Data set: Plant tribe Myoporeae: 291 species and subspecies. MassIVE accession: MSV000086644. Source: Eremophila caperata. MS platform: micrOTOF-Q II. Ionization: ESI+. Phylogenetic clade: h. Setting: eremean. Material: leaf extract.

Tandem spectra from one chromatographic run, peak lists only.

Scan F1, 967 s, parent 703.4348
add_peak(109.0996, 532) add_peak(159.0784, 539) add_peak(161.0943, 1471) add_peak(173.0942, 991) add_peak(175.1076, 1169) add_peak(199.1102, 792) add_peak(201.1233, 1206) add_peak(213.1245, 1231) add_peak(215.1379, 1029) add_peak(225.1247, 647) add_peak(227.1410, 4057) add_peak(228.1418, 565) add_peak(229.1601, 709) add_peak(269.1878, 1116) add_peak(281.1902, 1326) add_peak(283.2050, 9999) add_peak(284.2079, 2168) add_peak(343.2245, 599) add_peak(441.2791, 1915) add_peak(442.2863, 622) add_peak(455.2843, 627) add_peak(501.2964, 1077) add_peak(565.4019, 9843) add_peak(566.4069, 3764) add_peak(567.4033, 609) add_peak(625.4205, 7572) add_peak(626.4196, 3935) add_peak(627.4149, 919)

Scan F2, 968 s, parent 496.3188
add_peak(104.1061, 6362) add_peak(105.1047, 705) add_peak(184.0721, 9999) add_peak(185.0748, 1222) add_peak(258.1076, 508) add_peak(313.3042, 562)

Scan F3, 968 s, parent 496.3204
add_peak(87.9890, 537) add_peak(104.1058, 9999) add_peak(136.0625, 481) add_peak(159.1032, 500) add_peak(184.0729, 9633) add_peak(184.1403, 490) add_peak(186.0721, 528) add_peak(264.2215, 518) add_peak(385.2071, 500) add_peak(479.3219, 565)

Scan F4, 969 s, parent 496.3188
add_peak(86.0967, 524) add_peak(104.1059, 7968) add_peak(184.0698, 9999) add_peak(185.0808, 858) add_peak(240.1091, 572) add_peak(478.3282, 1048)

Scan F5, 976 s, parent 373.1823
add_peak(67.0528, 436) add_peak(83.0790, 545) add_peak(95.0828, 520) add_peak(109.1005, 9999) add_peak(110.1046, 973) add_peak(149.0264, 461) add_peak(177.0529, 495) add_peak(187.1075, 470) add_peak(188.0774, 470) add_peak(200.0903, 453) add_peak(203.0645, 419) add_peak(205.0897, 1560) add_peak(206.0916, 453) add_peak(214.0570, 579) add_peak(217.0840, 621) add_peak(229.0828, 1074) add_peak(239.0990, 663) add_peak(240.1022, 419) add_peak(241.1143, 445) add_peak(259.0980, 428) add_peak(286.1366, 411) add_peak(292.2186, 453) add_peak(313.1783, 2668) add_peak(314.1868, 822) add_peak(314.2271, 696)

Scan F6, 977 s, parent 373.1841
add_peak(67.0541, 1068) add_peak(81.0669, 555) add_peak(107.0805, 353) add_peak(109.1006, 9999) add_peak(110.1065, 819) add_peak(173.1260, 325) add_peak(177.0560, 320) add_peak(187.0726, 405) add_peak(191.0702, 395) add_peak(201.0866, 339) add_peak(203.0755, 310) add_peak(205.0839, 3120) add_peak(206.0874, 626) add_peak(217.0861, 494) add_peak(229.0969, 541) add_peak(243.0994, 946) add_peak(257.1218, 358) add_peak(285.1752, 334) add_peak(313.1753, 2932) add_peak(314.1836, 804)

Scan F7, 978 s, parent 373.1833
add_peak(67.0532, 532) add_peak(81.0678, 543) add_peak(109.1004, 9999) add_peak(110.1041, 961) add_peak(187.0773, 723) add_peak(189.0917, 558) add_peak(201.0905, 328) add_peak(203.0666, 547) add_peak(205.0846, 2571) add_peak(217.0856, 364) add_peak(228.0794, 305) add_peak(229.0865, 875) add_peak(243.0986, 331) add_peak(313.1778, 3029) add_peak(314.1804, 890)

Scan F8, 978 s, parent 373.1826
add_peak(67.0544, 1094) add_peak(69.0700, 325) add_peak(81.0682, 590) add_peak(109.1012, 9999) add_peak(110.1035, 1153) add_peak(187.0760, 485) add_peak(203.0654, 384) add_peak(205.0852, 3393) add_peak(206.0868, 536) add_peak(215.0630, 309) add_peak(229.0845, 964) add_peak(243.0966, 680) add_peak(285.2125, 311) add_peak(313.1800, 2436) add_peak(314.1791, 967)

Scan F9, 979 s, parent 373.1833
add_peak(67.0545, 746) add_peak(81.0686, 652) add_peak(109.1005, 9999) add_peak(110.1035, 1191) add_peak(187.0767, 604) add_peak(189.0881, 368) add_peak(201.0838, 359) add_peak(203.0665, 693) add_peak(205.0833, 3444) add_peak(206.0863, 686) add_peak(229.0853, 830) add_peak(243.0989, 345) add_peak(313.1800, 2907) add_peak(314.1796, 606)

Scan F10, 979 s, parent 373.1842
add_peak(67.0515, 939) add_peak(81.0687, 379) add_peak(109.1004, 9999) add_peak(110.1038, 885) add_peak(187.0790, 472) add_peak(205.0852, 2746) add_peak(206.0970, 381) add_peak(229.0838, 611) add_peak(243.1023, 423) add_peak(313.1792, 2481) add_peak(314.1846, 363)

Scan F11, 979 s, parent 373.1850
add_peak(67.0547, 685) add_peak(81.0671, 330) add_peak(109.1006, 9999) add_peak(110.1031, 752) add_peak(159.0808, 395) add_peak(189.0926, 429) add_peak(201.0899, 385) add_peak(203.0667, 568) add_peak(203.1035, 321) add_peak(205.0838, 3449) add_peak(217.0843, 381) add_peak(229.0872, 809) add_peak(243.1021, 307) add_peak(285.1808, 414) add_peak(313.1789, 2298) add_peak(314.1828, 450)

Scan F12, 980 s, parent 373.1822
add_peak(67.0541, 770) add_peak(69.0691, 307) add_peak(81.0685, 530) add_peak(95.0852, 349) add_peak(109.1004, 9999) add_peak(110.1033, 1284) add_peak(177.0873, 530) add_peak(187.0749, 601) add_peak(203.0648, 598) add_peak(205.0839, 3713) add_peak(206.0855, 472) add_peak(217.0837, 331) add_peak(229.0859, 604) add_peak(243.0978, 543) add_peak(285.1813, 500) add_peak(295.1704, 331) add_peak(313.1758, 3379) add_peak(314.1777, 785)

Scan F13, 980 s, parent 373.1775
add_peak(67.0550, 1186) add_peak(81.0689, 488) add_peak(109.1000, 9999) add_peak(110.1035, 714) add_peak(177.0565, 313) add_peak(187.0745, 620) add_peak(189.0944, 533) add_peak(201.0874, 330) add_peak(205.0835, 3274) add_peak(206.0851, 543) add_peak(217.0793, 333) add_peak(227.1408, 327) add_peak(229.0873, 795) add_peak(230.0930, 343) add_peak(285.1795, 343) add_peak(313.1789, 2944) add_peak(314.1850, 556)

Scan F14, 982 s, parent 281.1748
add_peak(133.0885, 6016) add_peak(134.0681, 4852) add_peak(145.1094, 5533) add_peak(157.1020, 8155) add_peak(171.0848, 5338) add_peak(185.0932, 9999) add_peak(197.0857, 6211) add_peak(198.0966, 7083) add_peak(199.1103, 8833) add_peak(210.1030, 4755) add_peak(211.0921, 6116) add_peak(212.1158, 6888) add_peak(215.1362, 5727) add_peak(225.1358, 5144) add_peak(227.1379, 6699) add_peak(239.1374, 7183) add_peak(241.1551, 5338)

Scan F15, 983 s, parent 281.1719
add_peak(97.0386, 3715) add_peak(105.0668, 4643) add_peak(107.0895, 5640) add_peak(169.0903, 3715) add_peak(171.0766, 4498) add_peak(183.0751, 4498) add_peak(185.1013, 6142) add_peak(186.0878, 3642) add_peak(197.0934, 5571) add_peak(211.1170, 9999) add_peak(212.1202, 3642) add_peak(225.1256, 3570) add_peak(226.1341, 5214) add_peak(227.1550, 3500) add_peak(238.1259, 4927) add_peak(239.1486, 3784) add_peak(253.1759, 4141) add_peak(263.1485, 3500) add_peak(266.1543, 7714)

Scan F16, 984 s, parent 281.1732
add_peak(69.0689, 3885) add_peak(121.0775, 2158) add_peak(161.0991, 2482) add_peak(171.0816, 1798) add_peak(183.0792, 3957) add_peak(187.1403, 1979) add_peak(197.0943, 4388) add_peak(212.1176, 2266) add_peak(213.1234, 4315) add_peak(225.1245, 9999) add_peak(226.2126, 1834) add_peak(227.1434, 2374) add_peak(238.1364, 1943) add_peak(239.1477, 3992) add_peak(253.1424, 1870) add_peak(253.1981, 1870) add_peak(266.1741, 3490) add_peak(267.1583, 2374)

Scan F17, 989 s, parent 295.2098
add_peak(67.0526, 4609) add_peak(69.0694, 4670) add_peak(79.0531, 3852) add_peak(81.0321, 9999) add_peak(81.0681, 8124) add_peak(83.0475, 2744) add_peak(83.0869, 1170) add_peak(91.0545, 1811) add_peak(93.0691, 3957) add_peak(95.0485, 8539) add_peak(95.0842, 3781) add_peak(97.0994, 1575) add_peak(105.0680, 3051) add_peak(107.0865, 3315) add_peak(109.0656, 1222) add_peak(109.0962, 2981) add_peak(111.0787, 1742) add_peak(119.0815, 1029) add_peak(121.1026, 1240) add_peak(123.1126, 1662) add_peak(131.0813, 1231) add_peak(133.0995, 2428) add_peak(135.1183, 1715) add_peak(147.1172, 2005) add_peak(151.1104, 7582) add_peak(161.1341, 1081) add_peak(165.1259, 3352) add_peak(179.1409, 1399)

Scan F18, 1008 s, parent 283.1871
add_peak(69.0713, 2590) add_peak(95.0882, 3109) add_peak(171.0792, 3471) add_peak(177.0857, 6320) add_peak(185.0932, 4195) add_peak(199.1293, 2952) add_peak(212.1203, 2590) add_peak(225.1271, 2798) add_peak(227.1420, 9999) add_peak(240.1474, 9326) add_peak(241.1551, 7820) add_peak(254.2282, 3936)

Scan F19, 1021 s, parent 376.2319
add_peak(69.0688, 2173) add_peak(83.0852, 964) add_peak(95.0858, 2949) add_peak(109.0995, 3271) add_peak(163.0806, 1020) add_peak(171.0780, 2018) add_peak(173.0991, 1341) add_peak(173.1458, 1131) add_peak(175.0683, 1629) add_peak(187.0729, 1042) add_peak(189.0903, 3127) add_peak(191.1065, 7748) add_peak(192.1115, 1042) add_peak(199.1337, 1131) add_peak(203.1078, 3747) add_peak(215.1053, 1341) add_peak(216.1001, 1042) add_peak(217.1200, 2406) add_peak(229.1204, 4555) add_peak(230.1221, 1120) add_peak(231.1465, 1651) add_peak(243.1349, 1763) add_peak(271.2006, 2461) add_peak(281.2184, 931) add_peak(299.2014, 9999) add_peak(300.2030, 2839) add_peak(301.2153, 2561) add_peak(302.2151, 1407)

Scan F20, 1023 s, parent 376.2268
add_peak(69.0686, 2311) add_peak(95.0863, 2673) add_peak(109.1007, 5209) add_peak(123.1136, 1171) add_peak(171.0794, 1810) add_peak(173.0947, 1555) add_peak(175.0720, 841) add_peak(175.1114, 937) add_peak(177.0897, 1310) add_peak(187.1145, 778) add_peak(189.0911, 4941) add_peak(191.1044, 7328) add_peak(192.1066, 1108) add_peak(201.1261, 969) add_peak(203.1040, 3513) add_peak(205.1217, 1001) add_peak(213.1238, 1235) add_peak(215.1055, 1608) add_peak(216.1105, 756) add_peak(217.1227, 1810) add_peak(229.1205, 5219) add_peak(230.1234, 1523) add_peak(243.1367, 2556) add_peak(271.2039, 1193) add_peak(281.1889, 862) add_peak(299.2007, 9999) add_peak(300.2027, 2119) add_peak(301.2167, 2439)

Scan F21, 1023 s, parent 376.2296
add_peak(83.0845, 881) add_peak(95.0830, 1631) add_peak(109.0988, 3347) add_peak(171.1021, 1359) add_peak(173.0956, 1196) add_peak(173.1293, 924) add_peak(175.1083, 2435) add_peak(183.1171, 1054) add_peak(185.0956, 1337) add_peak(187.0712, 1489) add_peak(189.0890, 2783) add_peak(191.1075, 5727) add_peak(201.0924, 1087) add_peak(203.1050, 2456) add_peak(213.1248, 1261) add_peak(217.1207, 2207) add_peak(229.1232, 4565) add_peak(230.1234, 1706) add_peak(231.1295, 1044) add_peak(243.1337, 2207) add_peak(253.1897, 913) add_peak(257.1508, 1305) add_peak(271.2065, 1891) add_peak(271.2563, 837) add_peak(281.1976, 1402) add_peak(299.2004, 9999) add_peak(300.2003, 2141) add_peak(301.2116, 1695)

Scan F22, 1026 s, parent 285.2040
add_peak(69.0675, 1321) add_peak(79.0507, 438) add_peak(81.0681, 1478) add_peak(91.0492, 483) add_peak(109.1003, 1271) add_peak(121.0653, 1433) add_peak(135.0805, 2580) add_peak(145.0621, 629) add_peak(145.1029, 748) add_peak(146.0738, 467) add_peak(147.0778, 1158) add_peak(158.0746, 511) add_peak(159.0777, 1832) add_peak(161.0966, 3906) add_peak(162.0965, 669) add_peak(169.0942, 472) add_peak(173.0941, 3969) add_peak(174.0988, 1180) add_peak(175.1103, 8959) add_peak(176.1172, 1084) add_peak(187.1100, 2732) add_peak(188.1167, 1051) add_peak(189.1254, 641) add_peak(201.1265, 1158) add_peak(201.1590, 911) add_peak(215.1405, 2315) add_peak(229.1571, 9999) add_peak(230.1642, 1720)

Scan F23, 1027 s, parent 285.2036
add_peak(69.0681, 1872) add_peak(81.0689, 981) add_peak(95.0847, 583) add_peak(105.0706, 612) add_peak(109.1015, 1754) add_peak(121.0628, 2218) add_peak(133.0623, 660) add_peak(135.0776, 2425) add_peak(145.0623, 589) add_peak(147.0792, 2837) add_peak(157.1016, 677) add_peak(159.0796, 2568) add_peak(161.0950, 4250) add_peak(162.0941, 773) add_peak(169.0955, 874) add_peak(173.0952, 7592) add_peak(174.1002, 612) add_peak(175.1107, 8119) add_peak(176.1187, 874) add_peak(187.1102, 3205) add_peak(188.1202, 499) add_peak(189.1186, 517) add_peak(201.1282, 1201) add_peak(201.1775, 743) add_peak(215.1410, 3156) add_peak(216.1395, 636) add_peak(229.1572, 9999) add_peak(230.1579, 1760)

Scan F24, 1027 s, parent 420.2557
add_peak(109.0964, 1390) add_peak(147.0816, 963) add_peak(159.0722, 551) add_peak(161.1012, 765) add_peak(173.0973, 1226) add_peak(177.0879, 2181) add_peak(178.0962, 609) add_peak(184.2289, 626) add_peak(187.1179, 535) add_peak(201.0913, 741) add_peak(201.1252, 947) add_peak(202.0936, 1012) add_peak(213.1264, 765) add_peak(214.1205, 543) add_peak(215.1448, 1300) add_peak(216.1447, 560) add_peak(225.1299, 527) add_peak(227.1398, 7011) add_peak(228.1571, 1012) add_peak(229.1604, 469) add_peak(255.1325, 560) add_peak(255.1670, 683) add_peak(269.1427, 617) add_peak(271.1991, 971) add_peak(283.2027, 9999) add_peak(284.2045, 1942) add_peak(287.1584, 502) add_peak(288.1665, 724)

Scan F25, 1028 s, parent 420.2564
add_peak(81.0677, 570) add_peak(133.0652, 562) add_peak(147.0793, 1521) add_peak(159.0742, 804) add_peak(161.0955, 933) add_peak(173.0959, 1997) add_peak(175.1109, 1072) add_peak(177.0916, 2507) add_peak(199.1080, 614) add_peak(199.1547, 570) add_peak(200.0713, 562) add_peak(201.0898, 2472) add_peak(201.1245, 1028) add_peak(213.1232, 1254) add_peak(215.1099, 760) add_peak(215.1365, 2065) add_peak(227.1429, 8090) add_peak(228.1431, 2230) add_peak(241.1565, 778) add_peak(257.1540, 614) add_peak(269.1587, 968) add_peak(271.2052, 1417) add_peak(283.2032, 9999) add_peak(284.2052, 1313) add_peak(285.2076, 760) add_peak(287.1696, 864) add_peak(325.2221, 821) add_peak(326.2194, 588)

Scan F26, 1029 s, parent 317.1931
add_peak(71.0821, 765) add_peak(91.0520, 410) add_peak(105.0709, 424) add_peak(109.1008, 1305) add_peak(119.0840, 1510) add_peak(129.0630, 417) add_peak(133.0625, 2685) add_peak(133.0962, 827) add_peak(143.0807, 759) add_peak(146.0719, 759) add_peak(147.0791, 2905) add_peak(161.0950, 8324) add_peak(162.0977, 1538) add_peak(171.0918, 574) add_peak(173.0581, 1326) add_peak(175.1077, 1169) add_peak(177.0554, 1326) add_peak(177.1239, 465) add_peak(187.0729, 4633) add_peak(188.0771, 793) add_peak(191.0708, 4101) add_peak(192.0732, 677) add_peak(201.0880, 1169) add_peak(205.0862, 9999) add_peak(206.0868, 1073) add_peak(206.1262, 806) add_peak(219.1000, 2776) add_peak(229.1613, 601)

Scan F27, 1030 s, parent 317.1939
add_peak(71.0832, 315) add_peak(91.0540, 562) add_peak(107.0478, 599) add_peak(109.1064, 378) add_peak(119.0827, 499) add_peak(132.0549, 599) add_peak(133.0661, 2015) add_peak(143.0828, 352) add_peak(145.0641, 321) add_peak(147.0804, 2715) add_peak(148.0823, 452) add_peak(159.0777, 519) add_peak(161.0936, 9823) add_peak(162.0974, 974) add_peak(165.0585, 331) add_peak(173.0597, 1402) add_peak(175.1120, 599) add_peak(177.0537, 1402) add_peak(187.0723, 4135) add_peak(188.0760, 392) add_peak(188.1020, 398) add_peak(191.0683, 4907) add_peak(192.0721, 522) add_peak(201.0884, 837) add_peak(205.0851, 9999) add_peak(206.0871, 1781) add_peak(219.1008, 2353) add_peak(220.1015, 549)

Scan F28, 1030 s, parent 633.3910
add_peak(177.0497, 366) add_peak(191.0682, 2502) add_peak(192.0725, 340) add_peak(205.0840, 9999) add_peak(206.0844, 1072) add_peak(219.1020, 1682) add_peak(220.1112, 448) add_peak(229.1573, 653) add_peak(271.1979, 477) add_peak(299.1976, 2132) add_peak(300.2017, 737) add_peak(317.2086, 5888) add_peak(318.2111, 1450)

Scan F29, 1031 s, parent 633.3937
add_peak(191.0675, 2182) add_peak(205.0847, 9999) add_peak(206.0863, 1518) add_peak(219.0977, 1804) add_peak(229.1519, 572) add_peak(299.1970, 1388) add_peak(300.1985, 334) add_peak(317.2079, 4399) add_peak(318.2144, 951)

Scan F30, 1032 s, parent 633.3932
add_peak(191.0697, 1627) add_peak(205.0843, 9999) add_peak(206.0905, 1147) add_peak(219.1004, 1559) add_peak(229.1590, 416) add_peak(271.2023, 329) add_peak(299.1992, 1839) add_peak(300.2017, 648) add_peak(317.2092, 5141) add_peak(318.2125, 887)
